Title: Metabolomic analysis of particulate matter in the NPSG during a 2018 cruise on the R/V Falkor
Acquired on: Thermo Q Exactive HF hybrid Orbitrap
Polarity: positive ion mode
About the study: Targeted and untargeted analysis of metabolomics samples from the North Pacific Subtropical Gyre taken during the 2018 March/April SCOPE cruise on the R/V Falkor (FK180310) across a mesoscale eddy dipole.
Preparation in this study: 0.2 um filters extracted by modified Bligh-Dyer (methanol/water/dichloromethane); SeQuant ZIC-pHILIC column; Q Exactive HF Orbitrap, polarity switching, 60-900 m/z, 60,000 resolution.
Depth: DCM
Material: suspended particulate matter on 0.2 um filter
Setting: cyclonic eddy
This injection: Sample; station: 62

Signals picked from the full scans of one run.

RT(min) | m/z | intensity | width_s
19.36 | 104.908 | 7.0e4 | 250
19.36 | 139.988 | 5.3e4 | 22
19.36 | 221.987 | 3.7e4 | 93
19.38 | 167.154 | 4.0e4 | 133
19.38 | 241.155 | 3.2e4 | 44
19.38 | 200.042 | 2.9e4 | 8
19.38 | 374.218 | 2.9e4 | 9
19.41 | 167.013 | 7.4e4 | 177
19.41 | 261.947 | 6.8e4 | 67
19.41 | 302.160 | 2.8e4 | 15
19.42 | 116.002 | 2.2e5 | 336
19.42 | 408.223 | 3.2e4 | 40
19.42 | 364.197 | 2.9e4 | 9
19.45 | 300.905 | 4.6e4 | 57
19.45 | 246.932 | 4.5e4 | 61
19.45 | 245.936 | 3.8e4 | 69
19.45 | 360.238 | 2.9e4 | 9
19.45 | 149.133 | 2.8e4 | 13
19.45 | 83.050 | 2.7e4 | 14
19.47 | 284.927 | 1.6e5 | 45
19.47 | 350.899 | 9.3e4 | 47
19.47 | 193.002 | 5.2e4 | 17
19.47 | 286.925 | 4.6e4 | 32
19.47 | 83.537 | 3.5e4 | 18
19.47 | 229.107 | 2.8e4 | 8
19.48 | 178.986 | 3.8e4 | 17
19.48 | 142.123 | 3.3e4 | 44
19.50 | 458.828 | 3.3e4 | 9
19.50 | 198.149 | 3.1e4 | 63
19.51 | 94.546 | 1.4e5 | 9
19.53 | 416.871 | 8.3e4 | 31
19.53 | 548.815 | 3.5e4 | 10
19.53 | 376.878 | 2.8e4 | 12
19.55 | 654.778 | 4.1e4 | 6
19.55 | 207.018 | 3.3e4 | 16
19.55 | 670.755 | 3.2e4 | 7
19.58 | 154.123 | 2.8e4 | 7
19.59 | 477.837 | 3.7e4 | 8
19.59 | 117.091 | 3.7e4 | 76
19.61 | 572.805 | 4.8e4 | 6
19.62 | 163.033 | 2.3e5 | 34
19.62 | 112.087 | 3.6e4 | 18
19.64 | 98.991 | 7.9e4 | 17
19.65 | 183.063 | 3.2e4 | 8
19.65 | 187.144 | 2.8e4 | 65
19.67 | 80.980 | 1.2e5 | 26
19.67 | 116.071 | 1.1e5 | 488
19.67 | 89.060 | 4.6e4 | 355
19.67 | 105.954 | 3.6e4 | 227
19.67 | 167.143 | 3.0e4 | 63
19.68 | 94.547 | 1.5e5 | 6
19.68 | 129.332 | 9.2e4 | 6
19.68 | 123.965 | 6.5e4 | 12
19.68 | 188.948 | 4.5e4 | 8
19.68 | 185.154 | 3.5e4 | 25
19.70 | 158.027 | 1.1e5 | 71
19.71 | 152.047 | 5.7e4 | 388
19.71 | 180.940 | 5.5e4 | 10
19.71 | 87.056 | 3.1e4 | 4
19.73 | 216.086 | 7.9e4 | 50
19.73 | 140.017 | 7.7e4 | 17
19.73 | 285.131 | 7.1e4 | 19
19.73 | 206.915 | 5.4e4 | 6
19.74 | 231.116 | 1.6e5 | 199
19.74 | 148.967 | 6.0e4 | 9
19.76 | 295.152 | 7.6e4 | 13
19.76 | 325.163 | 6.0e4 | 9
19.76 | 356.856 | 5.6e4 | 8
19.76 | 294.874 | 5.2e4 | 5
19.77 | 119.090 | 7.9e4 | 113
19.77 | 152.128 | 6.3e4 | 17
19.77 | 299.148 | 4.1e4 | 16
19.79 | 184.920 | 7.7e4 | 16
19.79 | 327.141 | 6.9e4 | 15
19.79 | 360.896 | 5.0e4 | 5
19.80 | 104.009 | 2.0e5 | 15
19.80 | 60.045 | 1.9e5 | 19
19.80 | 74.061 | 1.6e5 | 374
19.80 | 160.965 | 1.5e5 | 49
19.80 | 329.157 | 1.3e5 | 29
19.80 | 230.917 | 5.2e4 | 15
19.82 | 424.852 | 2.4e5 | 10
19.83 | 128.847 | 1.0e5 | 10
19.83 | 103.956 | 1.0e5 | 47
19.83 | 141.001 | 9.4e4 | 20
19.83 | 482.842 | 5.3e4 | 27
19.83 | 96.045 | 5.2e4 | 55
19.87 | 80.948 | 1.0e5 | 33
19.88 | 248.931 | 9.8e4 | 10
19.88 | 313.996 | 9.7e4 | 22
19.88 | 228.941 | 7.5e4 | 16
19.88 | 163.978 | 7.4e4 | 15
19.88 | 130.967 | 6.5e4 | 10
19.88 | 239.089 | 6.4e4 | 15
19.89 | 352.876 | 1.3e5 | 23
19.89 | 129.062 | 1.0e5 | 14
19.89 | 369.189 | 7.7e4 | 15
19.91 | 531.817 | 1.6e5 | 35
19.91 | 254.932 | 1.6e5 | 47
19.91 | 625.791 | 9.1e4 | 6
19.91 | 508.829 | 8.3e4 | 8
19.91 | 697.321 | 7.9e4 | 7
19.91 | 333.902 | 6.4e4 | 18
19.92 | 440.830 | 2.2e5 | 38
19.92 | 242.914 | 2.2e5 | 36
19.92 | 372.894 | 2.0e5 | 34
19.92 | 271.115 | 1.1e5 | 27
19.94 | 334.899 | 8.6e4 | 14
19.94 | 780.838 | 8.0e4 | 5
19.96 | 465.847 | 2.5e5 | 62
19.96 | 161.999 | 2.1e5 | 24
19.96 | 532.814 | 1.5e5 | 59
19.96 | 455.846 | 9.3e4 | 11
19.96 | 267.121 | 8.4e4 | 33
19.96 | 61.975 | 4.7e4 | 11
19.97 | 60.065 | 1.2e5 | 40
19.97 | 855.765 | 8.6e4 | 7
19.97 | 120.941 | 7.4e4 | 18
19.97 | 235.850 | 7.0e4 | 12
19.98 | 226.905 | 1.3e5 | 25
19.98 | 128.817 | 1.1e5 | 13
20.00 | 334.865 | 2.4e5 | 38
20.00 | 382.867 | 1.1e5 | 9
20.00 | 211.095 | 1.0e5 | 23
20.00 | 233.991 | 9.4e4 | 21
20.00 | 197.117 | 8.6e4 | 7
20.00 | 529.357 | 7.7e4 | 6
20.00 | 276.091 | 7.4e4 | 11
20.00 | 212.033 | 7.0e4 | 23
20.01 | 266.929 | 2.0e5 | 32
20.01 | 269.136 | 1.3e5 | 28
20.01 | 234.077 | 1.3e5 | 19
20.01 | 537.875 | 1.3e5 | 8
20.01 | 114.559 | 1.1e5 | 11
20.01 | 594.832 | 9.6e4 | 9
20.01 | 706.842 | 9.5e4 | 6
20.01 | 514.834 | 9.0e4 | 9
20.01 | 255.121 | 8.2e4 | 17
20.01 | 210.943 | 7.1e4 | 4
20.01 | 118.123 | 6.5e4 | 11
20.03 | 292.876 | 2.7e5 | 37
20.03 | 129.062 | 1.7e5 | 18
20.03 | 418.847 | 1.0e5 | 21
20.03 | 237.110 | 8.5e4 | 9
20.04 | 128.846 | 1.5e5 | 14
20.04 | 101.071 | 1.1e5 | 8
20.04 | 90.526 | 9.9e4 | 23
20.04 | 638.778 | 9.2e4 | 16
20.06 | 294.874 | 1.1e5 | 15
20.07 | 229.950 | 1.2e5 | 16
20.07 | 131.118 | 7.4e4 | 8
20.09 | 128.876 | 1.5e5 | 21
20.09 | 311.146 | 1.3e5 | 30
20.09 | 94.547 | 1.1e5 | 16
20.09 | 327.141 | 9.1e4 | 12
20.09 | 544.829 | 9.1e4 | 15
20.10 | 664.850 | 1.0e5 | 6
20.12 | 128.878 | 1.8e5 | 13
20.12 | 413.860 | 1.5e5 | 11
20.12 | 236.072 | 1.1e5 | 12
20.12 | 84.964 | 1.1e5 | 22
20.12 | 624.330 | 1.0e5 | 10
20.12 | 253.962 | 6.1e4 | 6
20.13 | 332.869 | 1.5e5 | 28
20.13 | 571.811 | 1.4e5 | 54
20.13 | 341.158 | 1.1e5 | 12
20.13 | 137.096 | 1.1e5 | 12
20.13 | 562.328 | 9.1e4 | 14
20.13 | 832.314 | 9.0e4 | 9
20.13 | 750.304 | 7.1e4 | 7
20.16 | 625.791 | 2.6e5 | 9
20.16 | 443.904 | 1.4e5 | 12
20.18 | 630.778 | 7.5e4 | 6
20.19 | 85.077 | 7.9e4 | 9
20.21 | 666.322 | 2.4e5 | 20
20.21 | 622.358 | 1.4e5 | 14
20.21 | 834.286 | 1.1e5 | 4
20.21 | 398.841 | 1.0e5 | 32
20.21 | 697.823 | 8.4e4 | 20
20.22 | 572.808 | 2.5e5 | 11
20.22 | 128.845 | 2.0e5 | 12
20.22 | 60.056 | 1.4e5 | 41
20.22 | 317.917 | 1.4e5 | 31
20.22 | 863.816 | 1.3e5 | 22
20.24 | 454.843 | 1.5e5 | 22
20.24 | 111.040 | 1.4e5 | 20
20.24 | 442.863 | 1.4e5 | 42
20.25 | 399.874 | 2.3e5 | 56
20.25 | 214.940 | 1.6e5 | 14
20.25 | 689.774 | 1.3e5 | 15
20.25 | 571.348 | 1.2e5 | 13
20.25 | 425.853 | 1.0e5 | 32
20.27 | 360.922 | 1.2e5 | 30
20.27 | 276.941 | 8.6e4 | 15
20.28 | 466.857 | 2.6e5 | 10
20.28 | 121.967 | 9.7e4 | 8
20.30 | 781.804 | 1.7e5 | 8
20.30 | 865.785 | 1.5e5 | 9
20.30 | 142.967 | 1.2e5 | 13
20.30 | 874.305 | 1.1e5 | 21
